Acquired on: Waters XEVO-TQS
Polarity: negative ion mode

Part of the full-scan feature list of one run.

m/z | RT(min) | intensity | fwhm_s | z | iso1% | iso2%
332.195 | 7.84 | 1.8e6 | 21 | - | - | -
331.299 | 7.84 | 1.8e6 | 21 | - | - | -
140.649 | 7.84 | 1.7e6 | 21 | - | - | -
201.214 | 7.84 | 1.6e6 | 24 | - | - | -
140.969 | 7.84 | 1.4e6 | 45 | - | - | -
119.201 | 7.84 | 1.1e6 | 24 | - | - | -
165.170 | 7.88 | 4.4e6 | 26 | - | - | -
450.302 | 7.88 | 1.9e6 | 37 | - | - | -
61.963 | 7.88 | 1.6e6 | 16 | - | - | -
201.086 | 7.88 | 1.4e6 | 42 | - | - | -
174.581 | 7.92 | 7.1e6 | 11 | - | - | -
216.642 | 7.92 | 4.0e6 | 16 | - | - | -
331.875 | 7.92 | 4.0e6 | 24 | - | - | -
256.462 | 7.92 | 3.5e6 | 11 | - | - | -
216.899 | 7.92 | 3.5e6 | 29 | - | - | -
331.555 | 7.92 | 2.9e6 | 18 | - | - | -
332.003 | 7.92 | 2.8e6 | 29 | - | - | -
252.749 | 7.92 | 2.4e6 | 24 | - | - | -
140.521 | 7.92 | 2.4e6 | 16 | - | - | -
179.126 | 7.92 | 2.3e6 | 24 | - | - | -
61.899 | 7.92 | 1.9e6 | 18 | - | - | -
94.488 | 7.92 | 1.8e6 | 26 | - | - | -
119.073 | 7.92 | 1.4e6 | 16 | - | - | -
118.881 | 7.92 | 1.2e6 | 37 | - | - | -
174.965 | 7.97 | 1.1e7 | 11 | - | - | -
174.773 | 7.97 | 9.5e6 | 24 | - | - | -
174.901 | 7.97 | 8.4e6 | 34 | - | - | -
175.157 | 7.97 | 7.3e6 | 21 | - | - | -
175.029 | 7.97 | 6.5e6 | 34 | - | - | -
174.389 | 7.97 | 6.3e6 | 18 | - | - | -
216.963 | 7.97 | 5.4e6 | 21 | - | - | -
216.707 | 7.97 | 4.8e6 | 13 | - | - | -
217.091 | 7.97 | 4.8e6 | 16 | - | - | -
175.285 | 7.97 | 4.5e6 | 11 | - | - | -
216.835 | 7.97 | 4.0e6 | 37 | - | - | -
217.155 | 7.97 | 3.7e6 | 63 | - | - | -
331.491 | 7.97 | 3.2e6 | 26 | - | - | -
253.069 | 7.97 | 2.1e6 | 16 | - | - | -
283.542 | 7.97 | 1.7e6 | 24 | - | - | -
332.387 | 7.97 | 1.5e6 | 18 | - | - | -
118.753 | 7.97 | 1.4e6 | 21 | - | - | -
164.465 | 7.97 | 1.3e6 | 18 | - | - | -
172.532 | 7.97 | 9.9e5 | 18 | - | - | -
331.235 | 7.97 | 7.9e5 | 16 | - | - | -
164.978 | 8.01 | 4.7e6 | 18 | - | - | -
165.234 | 8.01 | 4.2e6 | 16 | - | - | -
164.786 | 8.01 | 4.0e6 | 26 | - | - | -
172.980 | 8.01 | 2.7e6 | 11 | - | - | -
172.788 | 8.01 | 2.6e6 | 16 | - | - | -
120.994 | 8.01 | 2.3e6 | 13 | - | - | -
282.710 | 8.01 | 2.0e6 | 32 | - | - | -
121.122 | 8.01 | 1.8e6 | 21 | - | - | -
62.091 | 8.01 | 1.6e6 | 16 | - | - | -
120.610 | 8.01 | 1.4e6 | 21 | - | - | -
61.835 | 8.01 | 1.2e6 | 18 | - | - | -
190.138 | 8.06 | 1.2e7 | 26 | - | - | -
189.690 | 8.06 | 1.0e7 | 21 | - | - | -
190.266 | 8.06 | 9.9e6 | 11 | - | - | -
190.330 | 8.06 | 8.8e6 | 11 | - | - | -
189.498 | 8.06 | 8.7e6 | 11 | - | - | -
189.626 | 8.06 | 8.5e6 | 18 | - | - | -
230.983 | 8.06 | 6.9e6 | 13 | - | - | -
189.434 | 8.06 | 3.3e6 | 45 | - | - | -
217.283 | 8.06 | 2.0e6 | 26 | - | - | -
194.491 | 8.10 | 1.2e7 | 13 | - | - | -
195.196 | 8.10 | 1.1e7 | 16 | - | - | -
194.427 | 8.10 | 1.0e7 | 16 | - | - | -
254.862 | 8.10 | 9.3e6 | 16 | - | - | -
254.670 | 8.10 | 9.3e6 | 13 | - | - | -
255.054 | 8.10 | 9.3e6 | 11 | - | - | -
195.260 | 8.10 | 8.6e6 | 16 | - | - | -
278.677 | 8.10 | 8.3e6 | 13 | - | - | -
278.997 | 8.10 | 8.2e6 | 16 | - | - | -
254.990 | 8.10 | 8.1e6 | 18 | - | - | -
254.926 | 8.10 | 7.7e6 | 18 | - | - | -
254.606 | 8.10 | 7.4e6 | 18 | - | - | -
254.734 | 8.10 | 6.7e6 | 18 | - | - | -
254.542 | 8.10 | 6.6e6 | 16 | - | - | -
194.363 | 8.10 | 5.9e6 | 18 | - | - | -
314.462 | 8.10 | 5.5e6 | 24 | - | - | -
254.414 | 8.10 | 5.2e6 | 16 | - | - | -
255.246 | 8.10 | 5.0e6 | 50 | - | - | -
97.369 | 8.10 | 4.8e6 | 18 | - | - | -
158.768 | 8.10 | 4.7e6 | 11 | - | - | -
314.847 | 8.10 | 4.3e6 | 13 | - | - | -
195.324 | 8.10 | 4.2e6 | 16 | - | - | -
158.960 | 8.10 | 3.9e6 | 11 | - | - | -
314.718 | 8.10 | 3.2e6 | 21 | - | - | -
314.782 | 8.10 | 3.1e6 | 21 | - | - | -
314.910 | 8.10 | 2.8e6 | 21 | - | - | -
314.590 | 8.10 | 2.3e6 | 24 | - | - | -
314.975 | 8.10 | 2.1e6 | 26 | - | - | -
159.216 | 8.10 | 2.0e6 | 18 | - | - | -
178.486 | 8.10 | 1.7e6 | 61 | - | - | -
217.347 | 8.10 | 1.4e6 | 50 | - | - | -
149.100 | 8.14 | 9.0e6 | 8 | - | - | -
114.464 | 8.14 | 8.2e6 | 13 | - | - | -
254.798 | 8.14 | 6.4e6 | 18 | - | - | -
174.965 | 8.14 | 5.8e6 | 26 | - | - | -
238.409 | 8.14 | 5.6e6 | 16 | - | - | -
115.360 | 8.14 | 5.0e6 | 11 | - | - | -
238.473 | 8.14 | 4.1e6 | 13 | - | - | -
238.793 | 8.14 | 3.9e6 | 26 | - | - | -
238.537 | 8.14 | 3.8e6 | 8 | - | - | -
174.261 | 8.14 | 3.2e6 | 13 | - | - | -
314.526 | 8.14 | 3.1e6 | 16 | - | - | -
238.729 | 8.14 | 3.1e6 | 26 | - | - | -
198.781 | 8.14 | 2.8e6 | 29 | - | - | -
314.654 | 8.14 | 2.7e6 | 24 | - | - | -
238.857 | 8.14 | 2.7e6 | 21 | - | - | -
239.177 | 8.14 | 2.4e6 | 18 | - | - | -
238.665 | 8.14 | 2.4e6 | 21 | - | - | -
239.113 | 8.14 | 2.3e6 | 24 | - | - | -
174.325 | 8.14 | 2.3e6 | 34 | - | - | -
239.049 | 8.14 | 2.2e6 | 16 | - | - | -
238.601 | 8.14 | 2.1e6 | 24 | - | - | -
239.241 | 8.14 | 2.0e6 | 21 | - | - | -
238.921 | 8.14 | 1.9e6 | 29 | - | - | -
315.039 | 8.14 | 1.7e6 | 40 | - | - | -
315.103 | 8.14 | 1.7e6 | 37 | - | - | -
233.096 | 8.23 | 1.4e6 | 26 | - | - | -
232.583 | 8.23 | 1.4e6 | 34 | - | - | -
117.025 | 8.28 | 9.7e6 | 11 | - | - | -
117.089 | 8.28 | 8.7e6 | 11 | - | - | -
117.217 | 8.28 | 6.8e6 | 11 | - | - | -
116.897 | 8.28 | 6.2e6 | 11 | - | - | -
116.576 | 8.28 | 6.1e6 | 11 | - | - | -
211.201 | 8.28 | 3.1e6 | 26 | - | - | -
234.632 | 8.28 | 1.3e6 | 34 | - | - | -
210.945 | 8.32 | 5.3e6 | 21 | - | - | -
150.957 | 8.32 | 3.3e6 | 24 | - | - | -
211.137 | 8.32 | 3.0e6 | 32 | - | - | -
198.909 | 8.32 | 2.9e6 | 21 | - | - | -
210.561 | 8.32 | 2.8e6 | 45 | - | - | -
197.756 | 8.32 | 2.6e6 | 16 | - | - | -
151.021 | 8.32 | 1.8e6 | 24 | - | - | -
198.141 | 8.32 | 1.7e6 | 13 | - | - | -
197.372 | 8.36 | 8.0e6 | 13 | - | - | -
196.348 | 8.36 | 5.7e6 | 11 | - | - | -
210.817 | 8.36 | 3.5e6 | 32 | - | - | -
210.753 | 8.36 | 3.4e6 | 53 | - | - | -
197.692 | 8.36 | 3.3e6 | 16 | - | - | -
198.653 | 8.36 | 3.1e6 | 21 | - | - | -
197.949 | 8.36 | 2.8e6 | 18 | - | - | -
197.885 | 8.36 | 2.5e6 | 16 | - | - | -
198.077 | 8.36 | 2.4e6 | 11 | - | - | -
198.973 | 8.36 | 2.1e6 | 45 | - | - | -
466.497 | 8.41 | 6.0e6 | 11 | - | - | -
190.394 | 8.41 | 5.9e6 | 16 | - | - | -
466.817 | 8.41 | 5.8e6 | 11 | - | - | -
466.689 | 8.41 | 5.0e6 | 21 | - | - | -
210.881 | 8.41 | 4.2e6 | 34 | - | - | -
467.073 | 8.41 | 4.0e6 | 32 | - | - | -
466.625 | 8.41 | 3.8e6 | 16 | - | - | -
466.881 | 8.41 | 3.7e6 | 11 | - | - | -
467.137 | 8.41 | 3.7e6 | 24 | - | - | -
211.073 | 8.41 | 3.5e6 | 24 | - | - | -
467.201 | 8.41 | 3.4e6 | 13 | - | - | -
467.265 | 8.41 | 3.0e6 | 24 | - | - | -
466.561 | 8.41 | 2.8e6 | 24 | - | - | -
467.009 | 8.41 | 2.6e6 | 21 | - | - | -
211.329 | 8.41 | 2.4e6 | 21 | - | - | -
252.813 | 8.41 | 2.2e6 | 13 | - | - | -
252.941 | 8.41 | 1.1e6 | 21 | - | - | -
234.568 | 8.41 | 1.1e6 | 16 | - | - | -
191.226 | 8.45 | 1.2e7 | 13 | - | - | -
189.882 | 8.45 | 1.2e7 | 18 | - | - | -
190.522 | 8.45 | 1.2e7 | 13 | - | - | -
190.458 | 8.45 | 8.1e6 | 26 | - | - | -
189.562 | 8.45 | 7.1e6 | 13 | - | - | -
191.354 | 8.45 | 6.9e6 | 29 | - | - | -
219.011 | 8.45 | 5.3e6 | 13 | - | - | -
194.684 | 8.45 | 4.9e6 | 11 | - | - | -
211.009 | 8.45 | 4.2e6 | 45 | - | - | -
210.625 | 8.45 | 4.2e6 | 26 | - | - | -
210.689 | 8.45 | 4.0e6 | 21 | - | - | -
211.265 | 8.45 | 3.5e6 | 29 | - | - | -
111.134 | 8.45 | 3.4e6 | 13 | - | - | -
111.070 | 8.45 | 3.2e6 | 24 | - | - | -
466.945 | 8.45 | 2.9e6 | 29 | - | - | -
466.753 | 8.45 | 2.9e6 | 34 | - | - | -
466.433 | 8.45 | 2.9e6 | 13 | - | - | -
110.814 | 8.45 | 2.8e6 | 16 | - | - | -
295.001 | 8.45 | 2.6e6 | 16 | - | - | -
219.267 | 8.45 | 2.5e6 | 29 | - | - | -
467.329 | 8.45 | 2.5e6 | 16 | - | - | -
111.006 | 8.45 | 2.4e6 | 32 | - | - | -
110.878 | 8.45 | 2.4e6 | 40 | - | - | -
210.497 | 8.45 | 2.3e6 | 11 | - | - | -
252.877 | 8.45 | 2.2e6 | 29 | - | - | -
140.777 | 8.45 | 2.1e6 | 53 | - | - | -
110.558 | 8.45 | 2.0e6 | 16 | - | - | -
194.363 | 8.45 | 1.8e6 | 63 | - | - | -
294.617 | 8.45 | 1.7e6 | 13 | - | - | -
110.686 | 8.45 | 1.6e6 | 18 | - | - | -
110.942 | 8.45 | 1.6e6 | 42 | - | - | -
191.739 | 8.45 | 1.5e6 | 21 | - | - | -
154.990 | 8.45 | 1.3e6 | 18 | - | - | -
111.262 | 8.45 | 1.2e6 | 16 | - | - | -
191.290 | 8.50 | 1.1e7 | 13 | - | - | -
